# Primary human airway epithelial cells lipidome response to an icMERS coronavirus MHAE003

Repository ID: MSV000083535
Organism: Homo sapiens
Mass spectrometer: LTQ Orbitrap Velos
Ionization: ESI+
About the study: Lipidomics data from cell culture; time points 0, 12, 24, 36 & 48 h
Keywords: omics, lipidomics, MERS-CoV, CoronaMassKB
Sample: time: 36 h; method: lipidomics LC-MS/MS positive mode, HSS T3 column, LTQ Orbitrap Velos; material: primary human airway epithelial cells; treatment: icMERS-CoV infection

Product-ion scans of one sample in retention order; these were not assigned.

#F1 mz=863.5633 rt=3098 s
520.8229 83; 521.7919 261; 539.7543 60; 603.7688 135; 731.7437 35; 732.7981 135; 845.8198 1000

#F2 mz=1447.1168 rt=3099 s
685.8411 25; 703.8248 545; 717.8262 22; 744.0148 46; 744.8190 782; 758.7983 93; 927.8600 1000; 928.4729 51

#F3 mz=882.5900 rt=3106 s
468.9034 156; 538.8617 294; 542.7454 173; 600.5074 152; 627.7562 316; 698.0062 338; 730.9729 212; 738.3125 523; 823.8739 147; 824.9796 260; 850.8813 146; 863.8804 249; 864.9581 1000; 865.9564 505

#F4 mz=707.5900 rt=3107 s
184.0934 1000; 185.0757 238; 186.1069 131; 187.0360 26; 688.7997 86

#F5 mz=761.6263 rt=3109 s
184.2033 892; 225.2078 67; 431.2010 68; 492.4635 47; 497.7214 51; 505.3384 120; 560.5695 71; 575.7163 125; 576.7594 1000; 620.7426 51; 663.8359 43; 702.6737 131; 743.8007 251; 744.6460 46

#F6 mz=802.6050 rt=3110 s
184.1096 607; 444.5282 67; 504.5700 121; 520.8306 57; 547.7760 59; 603.7923 729; 610.7802 55; 617.7834 361; 619.8376 159; 683.8258 126; 743.6736 1000; 744.7079 115; 770.8873 72; 784.8965 559

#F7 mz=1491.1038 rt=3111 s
703.8048 626; 706.7130 299; 708.8969 285; 730.8448 328; 731.8840 304; 760.8282 304; 761.8447 591; 786.7912 307; 787.8307 229; 788.8324 655; 789.9150 359; 971.0946 284; 972.1140 1000; 973.0348 287

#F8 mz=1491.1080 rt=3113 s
703.7764 482; 706.7489 385; 707.8553 1000; 708.8577 382; 730.7308 439; 731.7677 413; 757.9753 394; 760.9556 660; 782.9099 517; 783.8315 973; 784.9323 814; 787.9136 346; 788.9060 446; 970.9948 435

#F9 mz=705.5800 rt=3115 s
184.0733 1000; 185.0770 242; 186.0776 107

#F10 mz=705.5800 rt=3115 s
184.1301 1000; 185.0932 377; 186.1320 145; 686.8495 47; 687.7585 180

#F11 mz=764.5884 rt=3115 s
184.1528 21; 577.7078 146; 578.8013 219; 579.7050 1000; 623.7435 43; 706.0601 28; 706.7738 677

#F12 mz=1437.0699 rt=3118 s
706.7450 1000; 707.7484 323; 720.7609 137; 721.7734 52; 730.7780 979; 731.7649 396; 744.7829 152; 745.7901 50; 889.8461 52; 913.9569 57; 914.9008 30; 1377.4938 36; 1378.4758 37

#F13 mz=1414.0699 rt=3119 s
706.8160 922; 707.7654 1000; 708.7390 211; 720.7878 130; 721.7765 146; 722.7810 31; 889.8754 46; 890.8542 71; 891.8328 23; 1354.3774 42; 1355.3926 22

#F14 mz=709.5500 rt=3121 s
184.1547 1000; 185.1262 321; 186.1185 182

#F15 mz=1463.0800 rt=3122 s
706.7592 846; 707.7283 308; 720.7527 116; 721.7782 45; 731.8387 52; 732.8137 37; 756.7837 1000; 757.7791 363; 770.7950 158; 771.8246 53; 889.8453 46; 939.9324 58; 1403.3778 44; 1404.4506 48

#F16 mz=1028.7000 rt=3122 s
522.7969 133; 523.7588 221; 524.8377 192; 540.8687 608; 541.7577 1000; 542.7444 878; 702.6383 53; 703.6844 266; 704.8018 377; 865.2883 78; 866.0856 352; 866.9286 688; 867.7876 44; 1011.0172 140

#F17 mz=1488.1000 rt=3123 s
706.7728 737; 707.7368 46; 720.8669 111; 730.8257 103; 731.7856 103; 756.7996 122; 757.8101 116; 780.8955 39; 781.9329 62; 782.8013 1000; 796.7968 137; 889.8085 41; 965.9093 65; 1429.4003 50

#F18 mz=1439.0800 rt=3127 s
706.7797 587; 707.7951 879; 708.7770 576; 709.7480 93; 720.8589 96; 721.8048 119; 722.7839 105; 730.7787 528; 731.8145 1000; 732.8006 796; 733.7764 158; 745.7961 155; 746.9230 126; 1379.3245 89

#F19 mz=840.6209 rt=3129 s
184.1200 271; 309.3749 562; 653.8986 124; 654.7659 87; 655.8318 1000; 706.7898 81; 707.7330 328; 708.8516 296; 709.8585 438; 742.9525 69; 782.8623 163; 808.7629 47; 822.8217 277; 823.8589 65

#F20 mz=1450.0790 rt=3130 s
706.7245 883; 720.7371 158; 744.7905 1000; 745.7635 30; 758.8364 160; 889.8545 55; 927.8615 62; 1391.5029 46

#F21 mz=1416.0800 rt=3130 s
706.8073 400; 707.8069 887; 708.8092 1000; 709.7968 519; 710.8531 88; 720.8680 53; 721.8405 145; 722.8125 140; 723.7621 89; 891.0184 60; 891.9318 61; 892.9463 38; 1356.3682 56

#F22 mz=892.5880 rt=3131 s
215.9033 298; 434.9244 409; 505.3231 301; 599.7028 283; 604.2587 447; 706.8749 874; 707.7629 731; 811.7852 374; 817.0852 326; 835.0470 668; 840.0306 318; 860.9305 586; 875.1809 1000; 876.0024 446

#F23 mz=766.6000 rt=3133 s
346.3786 96; 377.4374 319; 500.5438 69; 579.7547 110; 581.7871 61; 583.7800 138; 594.6986 63; 625.7817 416; 668.8195 46; 707.0414 47; 707.8385 1000; 708.7836 935; 748.7877 202; 749.7141 145

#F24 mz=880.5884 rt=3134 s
283.3345 339; 576.5525 250; 599.7534 243; 601.8550 328; 603.8322 232; 625.8401 309; 656.6352 208; 707.8785 242; 734.7463 263; 820.8293 496; 822.9160 656; 849.0464 305; 863.0277 1000; 864.1298 747

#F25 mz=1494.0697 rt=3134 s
706.8625 1000; 707.7583 391; 708.8921 162; 720.8390 207; 729.5029 192; 730.9573 133; 784.8867 215; 786.9236 641; 787.8584 873; 788.9507 362; 800.9867 166; 802.0946 182; 802.9675 231; 971.0118 173

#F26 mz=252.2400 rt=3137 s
113.1520 106; 138.1499 1000; 166.1909 36; 196.1767 22

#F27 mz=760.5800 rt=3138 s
184.1423 1000; 185.1005 72; 281.1101 31; 575.6788 838; 619.7310 184; 742.7911 165; 743.8424 34

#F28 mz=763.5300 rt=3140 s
184.0733 1000; 185.0770 141; 186.0780 23; 577.5180 34; 578.5219 424; 665.4524 28

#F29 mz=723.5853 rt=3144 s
184.1938 273; 283.3391 100; 302.2935 244; 366.4468 71; 467.5135 213; 540.6143 75; 583.6940 174; 623.7012 1000; 625.6804 42; 662.7556 36; 663.7029 45; 704.7863 36; 705.7133 106; 706.7924 69

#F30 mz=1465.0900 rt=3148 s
706.7934 534; 707.7937 892; 708.7894 509; 721.7903 137; 732.7924 917; 733.7904 347; 746.8063 136; 756.8158 493; 757.8185 1000; 758.7964 709; 759.8282 115; 771.8242 128; 772.8120 114; 1405.3889 118

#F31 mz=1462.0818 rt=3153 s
706.7471 873; 707.4045 45; 720.8563 104; 729.9260 28; 730.8353 150; 732.7798 154; 744.8872 31; 756.0087 45; 756.7914 1000; 757.7935 41; 770.8169 115; 889.8744 41; 939.9608 68; 1403.5095 74

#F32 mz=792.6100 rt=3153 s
109.1013 23; 146.9818 68; 184.0733 1000; 185.0768 161; 186.0782 67; 233.0683 109; 283.9395 23; 291.0903 28; 419.0127 23; 429.9788 28; 553.2119 25; 609.4799 35; 636.5933 25; 652.6353 25

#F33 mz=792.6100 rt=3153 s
184.1237 179; 233.2880 56; 522.5784 56; 604.8124 68; 605.8084 431; 606.8381 264; 607.7870 1000; 609.7881 90; 651.8270 94; 707.8262 87; 732.9259 90; 733.6846 309; 734.8441 82; 774.8542 643

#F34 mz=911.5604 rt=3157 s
283.1541 450; 284.1098 26; 629.7574 307; 650.8159 34; 651.7812 1000; 669.8363 62

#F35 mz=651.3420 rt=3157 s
184.1415 24; 322.2005 304; 371.2705 25; 594.6452 28; 595.6105 74; 632.9363 91; 634.4143 1000

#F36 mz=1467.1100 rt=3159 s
732.8596 577; 733.8342 1000; 734.7931 689; 735.8052 110; 746.8544 75; 747.8464 145; 748.8335 93; 915.9070 25; 916.9049 66; 917.8781 57; 1407.4849 52

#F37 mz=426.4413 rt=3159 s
109.1336 157; 130.0069 168; 224.0143 304; 247.0541 113; 297.0881 266; 339.4098 418; 353.7388 155; 363.3857 169; 370.4256 1000; 371.1630 241; 382.4326 199; 384.3605 464; 390.4489 139; 392.6839 220

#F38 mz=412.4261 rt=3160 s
213.2664 169; 301.3051 267; 336.3826 217; 352.7305 466; 356.6819 1000

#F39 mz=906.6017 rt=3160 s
287.2228 570; 572.7061 179; 577.8224 214; 609.6627 205; 640.5839 180; 646.9650 219; 846.8125 440; 847.9933 199; 848.9617 462; 870.7518 178; 872.9258 235; 874.8895 392; 888.1573 392; 889.0878 1000

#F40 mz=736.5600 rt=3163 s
184.1097 1000; 185.1288 579; 186.1199 620; 187.1142 155; 188.2104 23; 595.7548 80; 677.8141 27; 693.7111 43

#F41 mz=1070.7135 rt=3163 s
498.5211 89; 566.7699 149; 584.7827 1000; 585.9518 29; 746.7484 266; 757.8738 46; 907.8599 65; 908.9236 468; 913.0502 21; 1053.1205 60

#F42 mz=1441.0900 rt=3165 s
706.7882 504; 707.7634 881; 708.7581 538; 709.7159 95; 721.7782 135; 722.7764 86; 732.7761 538; 733.7729 1000; 734.7371 672; 735.7334 115; 746.7423 72; 747.7849 163; 748.7595 112; 1381.4440 82

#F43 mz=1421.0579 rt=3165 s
688.6641 252; 689.7039 250; 690.7447 1000; 702.8639 55; 704.9039 102; 706.8125 72; 716.7449 134; 732.7157 816; 733.7350 355; 734.7258 131; 746.7794 124; 873.6879 82; 915.8137 92; 1363.3879 105

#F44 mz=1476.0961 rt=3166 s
706.8956 30; 732.8040 938; 733.8379 334; 744.8068 1000; 745.8075 369; 746.8414 148; 747.8115 46; 758.8282 115; 759.8926 52; 770.8455 35; 915.9694 45; 927.8862 69; 1417.4708 43; 1418.4250 39

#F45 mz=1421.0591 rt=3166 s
688.7452 1000; 689.8432 332; 702.7816 112; 703.9254 62; 714.8761 75; 715.8025 47; 732.7985 944; 733.8265 397; 746.8983 139; 747.9529 73; 915.9427 90; 916.9248 92; 1361.6493 65; 1362.6100 51

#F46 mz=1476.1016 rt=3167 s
706.9008 25; 732.8054 998; 733.8265 38; 742.8990 25; 744.2014 41; 744.8318 1000; 745.8472 31; 746.8288 146; 758.8303 141; 770.8798 33; 915.8505 56; 927.8912 48; 1111.0364 23; 1417.5057 45

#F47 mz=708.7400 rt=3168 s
125.0000 20; 184.0732 1000; 185.0769 262; 186.0775 124

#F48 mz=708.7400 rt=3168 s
184.1865 1000; 185.1886 318; 186.2137 98; 356.4260 75; 652.5424 27; 663.6760 28; 690.8422 23

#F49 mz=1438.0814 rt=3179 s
705.8099 101; 706.7581 736; 707.3615 31; 720.8168 115; 731.8702 23; 732.8081 1000; 733.7859 72; 746.8080 128; 889.8572 38; 915.8551 167; 916.8966 58; 1379.5598 46

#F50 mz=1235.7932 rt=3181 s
504.5122 75; 628.1941 152; 733.0206 220; 757.1146 271; 760.3896 140; 788.1376 279; 981.6254 96; 1007.0720 134; 1089.8954 94; 1162.1704 203; 1193.3510 170; 1200.0758 112; 1218.2767 1000; 1219.6470 532

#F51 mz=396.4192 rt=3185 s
123.1397 30; 181.1747 30; 184.0849 69; 185.2172 28; 213.2347 36; 339.2791 27; 346.2996 35; 366.2891 287; 367.2992 48; 369.9393 26; 374.9876 28; 378.4582 1000; 379.2770 224; 387.4244 33

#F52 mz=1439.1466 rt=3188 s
705.8533 332; 706.8059 695; 707.7970 690; 708.7849 120; 721.8160 95; 732.7867 736; 733.7839 1000; 734.7978 627; 746.8679 77; 747.8371 130; 915.9136 238; 916.9000 745; 917.8956 620; 918.9021 127

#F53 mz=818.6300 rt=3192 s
184.1414 175; 518.4794 73; 536.3964 56; 631.8315 59; 633.7313 365; 677.6611 66; 732.9807 236; 733.7899 1000; 747.8660 72; 758.8846 90; 759.8209 129; 760.8506 174; 800.9059 219; 801.6654 89

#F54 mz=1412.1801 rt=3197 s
705.8292 801; 706.8152 1000; 707.7913 311; 719.8335 32; 720.8180 44; 888.9258 379; 889.9346 653; 890.9854 238

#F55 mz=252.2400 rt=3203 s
113.1159 80; 138.1788 814; 140.1668 572; 153.1765 1000

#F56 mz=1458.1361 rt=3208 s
544.7513 227; 571.6445 229; 668.7737 270; 695.8916 136; 727.2286 155; 727.9427 837; 746.9498 80; 754.8127 1000; 882.8777 315; 883.8325 381; 884.8831 485; 938.1368 79; 1425.9764 122; 1442.5188 161

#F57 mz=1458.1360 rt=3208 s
308.0945 65; 542.6146 48; 696.9756 40; 726.1055 51; 726.8794 43; 742.7491 42; 754.8705 150; 755.7890 97; 758.9233 54; 882.8126 1000; 883.9197 952; 1191.0931 56; 1379.8220 43; 1418.2660 63

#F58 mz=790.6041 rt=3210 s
184.1218 73; 603.7452 124; 604.8079 167; 605.7254 1000; 606.7513 31; 649.6009 27; 732.2070 23; 732.8590 987; 772.8982 49

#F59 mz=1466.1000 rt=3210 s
706.8441 28; 707.8040 26; 732.7979 845; 733.8099 1000; 734.8057 197; 746.8325 134; 747.8438 149; 748.8575 30; 758.8065 30; 759.8563 42; 915.9338 56; 916.9375 59; 1406.4454 40; 1407.4849 33

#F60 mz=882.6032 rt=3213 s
308.2267 1000; 322.2823 199; 575.8033 135; 600.6663 213; 627.7624 421; 628.6214 254; 629.7474 124; 655.9564 116; 822.8821 386; 824.9105 179; 833.7626 119; 864.3251 283; 865.1210 460; 866.8313 205

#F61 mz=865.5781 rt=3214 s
680.8148 21; 732.8135 209; 733.8453 357; 734.8113 1000; 735.7747 25; 848.0475 52; 848.9431 24

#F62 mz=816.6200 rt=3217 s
184.0994 467; 184.8427 40; 603.8334 34; 629.8197 164; 630.8876 157; 631.8315 1000; 632.8059 66; 758.1584 89; 758.9316 508

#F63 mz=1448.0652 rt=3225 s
690.7360 333; 704.7822 136; 714.8077 266; 715.8479 228; 716.7853 1000; 730.9399 158; 732.7926 610; 733.8488 283; 734.8950 105; 746.8083 249; 758.8427 888; 759.6987 94; 772.8478 93; 915.8949 230

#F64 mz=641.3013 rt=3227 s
340.1599 327; 622.7114 32; 623.8884 451; 624.5078 1000

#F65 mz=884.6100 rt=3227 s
549.8381 164; 603.8154 176; 605.7895 176; 624.9014 133; 629.8974 203; 630.6514 162; 645.2755 123; 689.9098 128; 690.7959 462; 767.8552 184; 824.8381 385; 827.0076 587; 852.8367 202; 867.0562 1000

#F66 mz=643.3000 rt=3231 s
340.2008 22; 341.2416 35; 342.1472 121; 624.9409 36; 626.3110 1000; 627.1113 30

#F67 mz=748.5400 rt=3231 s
184.1018 1000; 185.0978 235; 186.1546 84; 340.4027 27; 388.3836 39; 549.6603 52; 563.8041 384; 577.6592 40; 607.7998 209; 672.8154 33; 688.7551 49; 689.7847 66; 690.7089 379; 730.7806 132

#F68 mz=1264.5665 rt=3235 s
575.8573 301; 890.7609 304; 943.0903 329; 973.2488 324; 1004.1949 710; 1062.3767 368; 1120.0645 547; 1134.2238 364; 1189.8748 322; 1218.3770 437; 1233.2002 364; 1246.0641 1000; 1248.2205 304; 1249.5626 819

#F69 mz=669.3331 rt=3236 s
544.7162 191; 545.6417 237; 549.7657 164; 552.8600 419; 571.6805 324; 609.8622 342; 613.6719 511; 624.9141 107; 626.8355 149; 627.6948 106; 634.0446 174; 650.8987 422; 651.7842 578; 652.6417 1000

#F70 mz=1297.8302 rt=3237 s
515.6108 45; 548.7805 51; 758.8473 1000; 759.8817 239; 809.1058 73; 829.5541 58; 844.9054 67; 978.8583 96; 1005.1432 43; 1005.7759 77; 1007.1073 273; 1050.9578 69; 1092.0096 73; 1271.1775 113

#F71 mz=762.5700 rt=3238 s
124.9999 25; 184.0732 1000; 185.0767 232; 186.0776 220; 187.0809 53

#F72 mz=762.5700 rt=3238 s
184.1981 610; 185.2043 266; 186.2243 180; 187.2001 50; 577.7494 1000; 578.6735 34; 621.8341 48; 719.7686 24; 744.8635 33

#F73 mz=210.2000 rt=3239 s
113.0997 23; 138.0963 1000; 153.1602 207

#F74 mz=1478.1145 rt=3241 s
720.7704 900; 721.6635 21; 732.8260 29; 734.8155 130; 746.9281 36; 758.8068 1000; 759.6597 38; 760.7894 21; 772.8134 144; 903.8517 64; 941.9226 72; 1419.4125 66

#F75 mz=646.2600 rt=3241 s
364.4503 1000; 484.7122 81; 533.5687 56; 573.8033 59; 589.0044 70; 589.7086 79; 590.7155 149; 599.7358 67; 602.7007 74; 609.8315 64; 616.5273 66; 627.7892 563; 628.8815 791; 629.7231 278

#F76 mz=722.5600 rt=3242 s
184.1705 1000; 185.1888 195; 597.7430 223; 598.7152 111

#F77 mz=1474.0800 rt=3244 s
714.8160 420; 715.8423 529; 716.7600 770; 729.8091 78; 730.8597 97; 732.8134 49; 758.8055 1000; 759.7849 583; 760.7589 149; 772.7677 66; 773.8677 68; 941.9847 67; 943.0004 52; 1414.4240 46

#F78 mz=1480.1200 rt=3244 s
720.7668 709; 721.7567 849; 722.7499 180; 734.8759 123; 735.8290 114; 758.8063 849; 759.7781 1000; 760.7781 208; 772.7927 121; 773.8052 135; 904.8630 50; 941.8981 55; 942.9315 64; 1420.4021 71

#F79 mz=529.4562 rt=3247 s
137.1328 465; 234.2582 323; 273.3032 408; 384.6623 360; 403.3676 322; 413.2608 699; 414.6570 266; 445.8961 474; 466.8041 476; 467.5242 375; 473.7011 643; 494.7334 374; 510.7498 390; 512.5369 1000

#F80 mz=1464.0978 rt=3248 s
704.8131 69; 705.8416 153; 706.7928 324; 720.8125 52; 732.2003 59; 732.8188 1000; 746.7969 166; 758.8083 515; 759.8406 137; 772.8307 64; 915.9530 53; 941.9564 149; 942.9689 89; 1405.5160 45

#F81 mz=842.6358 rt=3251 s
184.0896 117; 655.7543 109; 656.7796 173; 657.7937 1000; 784.8912 33; 824.8752 66

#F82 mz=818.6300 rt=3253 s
184.1270 1000; 554.7088 23; 631.8058 34; 632.7891 55; 633.7804 213; 677.7152 36; 759.8344 85; 760.7737 88; 800.8442 168

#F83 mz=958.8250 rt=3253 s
560.9578 591; 605.8861 575; 650.0249 525; 671.8500 553; 702.6401 897; 759.8694 1000; 761.8000 575; 774.8201 524; 899.0229 678; 900.9863 724; 922.8885 659; 923.9812 982; 926.7675 640; 940.9591 904

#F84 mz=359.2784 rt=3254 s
89.1263 141; 135.1325 1000; 136.0524 63; 147.1467 43; 157.1893 56; 193.2024 61; 209.1422 42; 247.2258 646; 267.3176 140; 271.3418 51; 286.1244 50; 307.8100 37; 317.3625 66; 341.4036 178

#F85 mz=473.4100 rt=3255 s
89.1021 39; 132.1364 44; 135.0631 333; 137.0918 107; 201.2404 25; 247.1893 155; 248.2376 192; 249.2079 115; 361.4150 1000; 417.4259 154; 454.8029 25; 455.7854 125

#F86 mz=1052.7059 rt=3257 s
95.0837 57; 132.9464 54; 152.8948 62; 213.2022 50; 269.2475 1000; 281.2461 104; 297.2803 86; 309.2784 856; 383.3972 53; 409.4080 57; 518.5572 50; 525.1675 61; 657.1323 56; 672.4399 54

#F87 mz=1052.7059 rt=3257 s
309.3566 105; 548.7324 332; 566.8784 58; 710.9254 57; 872.8911 123; 889.7825 21; 890.8289 131; 895.0471 29; 1034.3219 36; 1035.0754 1000; 1036.0369 53

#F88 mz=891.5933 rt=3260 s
583.5256 27; 607.5213 25; 631.8257 429; 746.9729 22; 758.8704 149; 759.7986 312; 760.8253 1000; 761.5999 35; 834.1233 22; 873.8558 75

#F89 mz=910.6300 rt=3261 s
558.7003 69; 575.7980 100; 576.9196 68; 603.8596 121; 605.8076 309; 628.6534 63; 715.9458 88; 716.8340 1000; 724.8630 354; 783.8876 117; 820.9888 153; 852.9663 703; 878.8734 158; 892.9503 292

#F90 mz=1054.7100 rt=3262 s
264.7075 42; 548.7281 142; 549.8459 222; 550.8792 113; 567.5995 62; 590.0762 34; 874.9962 100; 892.0808 53; 893.0385 84; 895.9124 39; 1008.9977 34; 1023.2163 56; 1035.0630 45; 1037.0646 1000

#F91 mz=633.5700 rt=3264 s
136.1573 129; 137.1793 163; 173.1956 187; 175.2207 203; 178.2041 231; 221.2540 117; 277.2811 208; 540.8227 129; 558.8483 589; 559.7657 1000; 576.7726 159; 577.8645 380; 615.8605 503
